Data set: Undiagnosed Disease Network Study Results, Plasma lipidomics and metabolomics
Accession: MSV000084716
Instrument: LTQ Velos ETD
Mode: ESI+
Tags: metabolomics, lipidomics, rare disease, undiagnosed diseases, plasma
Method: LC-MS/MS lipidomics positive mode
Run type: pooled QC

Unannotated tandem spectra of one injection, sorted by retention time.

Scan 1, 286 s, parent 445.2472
197.0978=922|253.1806=1113|
313.1710=1097|369.3269=1107|
385.2173=3794|387.3436=1548|
389.2026=1069|399.2334=1763|
401.4250=1936|409.2737=4878|
427.3155=10000|428.4070=5493|
429.2144=2256|436.6871=2113

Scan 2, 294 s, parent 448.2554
113.0054=1542|115.0363=1670|
123.0826=1655|169.0715=2339|
318.1948=3013|354.2542=1409|
355.7487=3303|371.2238=1875|
392.2198=1628|403.2557=2130|
413.2990=3120|429.4161=2466|
430.4308=4387|431.2415=10000

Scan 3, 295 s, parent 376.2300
97.0875=1176|99.0474=3821|
111.1490=881|113.1120=925|
123.1199=933|151.0756=1766|
157.0621=5532|169.1507=869|
299.1767=860|319.1922=1323|
320.1868=3447|341.2195=4277|
358.3710=2167|359.1638=10000

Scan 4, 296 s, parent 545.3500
415.2946=1313|444.9995=1387|
457.1608=1273|468.3868=840|
478.2719=3555|485.1654=1868|
487.3466=1942|488.1295=1398|
499.4126=1015|501.3530=778|
510.3907=2074|527.3953=5732|
528.3265=5264|545.3565=10000

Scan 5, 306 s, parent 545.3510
393.0428=2578|415.3238=1661|
444.9905=3108|449.2076=2718|
450.2316=5176|468.3930=2141|
478.3283=8837|485.2088=1823|
487.4542=3270|488.2783=5891|
489.1674=2155|510.3869=2405|
527.2105=10000|528.3417=5906

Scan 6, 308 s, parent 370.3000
85.0269=1528|191.1746=1207|
209.1622=2023|227.1364=421|
311.2290=10000|352.2306=782|
353.1880=1128

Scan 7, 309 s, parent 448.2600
97.0471=783|115.0525=765|
123.0843=814|157.0812=915|
169.0571=1201|318.0685=2135|
347.2571=1122|355.7665=10000|
393.1103=1816|403.2784=1250|
413.2256=1512|429.3730=1214|
430.3144=2852|431.2080=6001

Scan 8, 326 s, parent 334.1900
97.0783=2444|99.0826=1417|
101.0538=2112|109.1152=1541|
111.0831=1442|113.1167=2715|
157.0378=2117|167.1484=1251|
169.0420=2798|171.1091=2087|
274.1994=1450|299.1500=2142|
316.2387=5439|317.1245=10000

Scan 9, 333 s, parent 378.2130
97.0750=2557|99.1038=5830|
101.0577=2690|113.0075=3033|
115.0444=3323|123.1115=3420|
141.0734=3641|157.0743=5160|
248.1263=2976|318.0826=3507|
332.9483=1793|343.1496=2532|
360.2704=10000|361.1907=8911

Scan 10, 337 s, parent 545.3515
123.0427=440|133.0870=448|
184.0754=416|272.2590=6890|
273.2625=10000|274.2653=5425

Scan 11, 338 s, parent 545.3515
272.2783=9404|273.2429=10000|
444.9085=1694|459.2239=895|
527.4052=997|528.3334=663

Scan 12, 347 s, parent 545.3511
184.2098=1150|415.2042=1110|
444.6862=4843|457.3041=1258|
481.6638=1059|482.9715=2068|
485.0743=1951|487.4108=1647|
510.3975=2446|526.4260=3297|
527.3205=10000|528.3813=5823|
536.3183=1866|536.9266=1711

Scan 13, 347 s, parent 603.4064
133.0292=470|177.1174=551|
277.1797=1425|321.2353=1693|
491.2697=2634|515.3497=1005|
545.3046=10000|559.3068=978

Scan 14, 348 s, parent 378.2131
97.0987=4593|99.0266=5714|
101.0032=2417|111.0624=2732|
113.0180=2496|115.1426=3508|
123.0718=3251|141.1376=2523|
157.1279=4474|248.1979=2606|
318.1182=2373|359.2561=2901|
360.2393=10000|361.2117=9270

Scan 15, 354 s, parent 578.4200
559.8890=1102|560.5028=10000|
561.2870=1273

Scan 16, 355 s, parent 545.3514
355.2244=379|372.0709=319|
415.1488=394|417.2982=345|
457.2607=447|469.5011=327|
485.3687=717|487.3801=320|
501.2000=392|509.3705=633|
526.3981=1555|527.4662=1765|
528.3723=1602|545.3467=10000

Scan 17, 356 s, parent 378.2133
97.0575=5004|98.9617=6142|
101.0930=2423|111.1076=2197|
113.0592=2706|115.1352=4356|
123.0183=2795|141.0880=2342|
157.1323=5621|248.1481=3767|
318.1909=2278|343.0958=2772|
360.2677=7562|361.1518=10000

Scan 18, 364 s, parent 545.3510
186.1118=1523|195.1400=924|
311.1068=1089|415.1942=1230|
457.0459=891|487.3842=1069|
488.5942=1132|494.9262=945|
509.3753=970|510.3530=2777|
516.5047=998|526.3824=10000|
527.4004=5113|528.4520=4758

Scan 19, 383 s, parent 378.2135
95.1108=1845|97.1004=2783|
99.0577=4769|111.0843=3716|
113.0292=3150|115.1469=3423|
123.1424=3002|125.1352=1756|
141.1146=2635|157.1432=3365|
248.1448=4012|343.2061=1925|
360.3159=10000|361.1844=8101

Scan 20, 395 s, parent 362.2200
97.0607=1133|99.1155=1501|
101.1019=937|113.0437=1009|
115.0765=1097|123.0933=771|
141.1576=537|157.0762=1138|
299.2486=663|302.2665=661|
327.2271=1009|343.3306=567|
344.2713=3843|345.2029=10000

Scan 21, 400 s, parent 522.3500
184.1047=8022|185.0918=3345|
186.0819=2292|503.4397=2776|
504.4038=10000

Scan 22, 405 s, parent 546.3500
104.1072=3896|105.1104=1147|
184.0740=10000|185.0775=3123|
186.0783=1696|527.3348=454|
528.3374=759|546.3474=1282

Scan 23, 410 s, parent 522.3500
104.1072=3977|105.1104=1272|
184.0740=10000|185.0776=3611|
186.0783=2211|504.3369=1041|
522.3472=1738

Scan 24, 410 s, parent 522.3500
184.0902=2981|185.1458=1134|
186.0705=629|502.4178=548|
503.4176=5752|504.3805=10000|
505.0633=400

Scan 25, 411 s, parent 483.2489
104.1071=3579|146.9823=3010|
184.0739=9644|337.2748=1741|
439.2235=413|464.3150=936|
483.2499=10000

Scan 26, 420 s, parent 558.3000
283.2427=668|371.2485=6494|
372.2433=8975|373.2651=2310|
497.2687=742|499.2571=10000|
502.3075=988|506.9290=451|
523.4100=771|539.5352=1732|
540.4462=9663|541.3879=5425|
549.9942=967

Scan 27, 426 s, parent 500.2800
439.2370=10000|457.2340=8599|
482.2227=2256|483.2803=729

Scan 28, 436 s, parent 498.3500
104.1071=611|184.0739=10000|
185.0776=3757|186.0782=2878

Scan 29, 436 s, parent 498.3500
184.0670=10000|185.0430=3843|
186.0477=1622|478.4956=532|
479.3806=8613|480.3833=9531

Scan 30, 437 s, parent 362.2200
97.0689=1341|99.0658=1569|
101.0573=1028|111.1211=857|
113.0327=910|123.1327=736|
157.1139=1024|260.1516=848|
302.2879=1421|306.2498=1038|
327.2361=1196|343.2286=839|
344.3126=3843|345.1702=10000
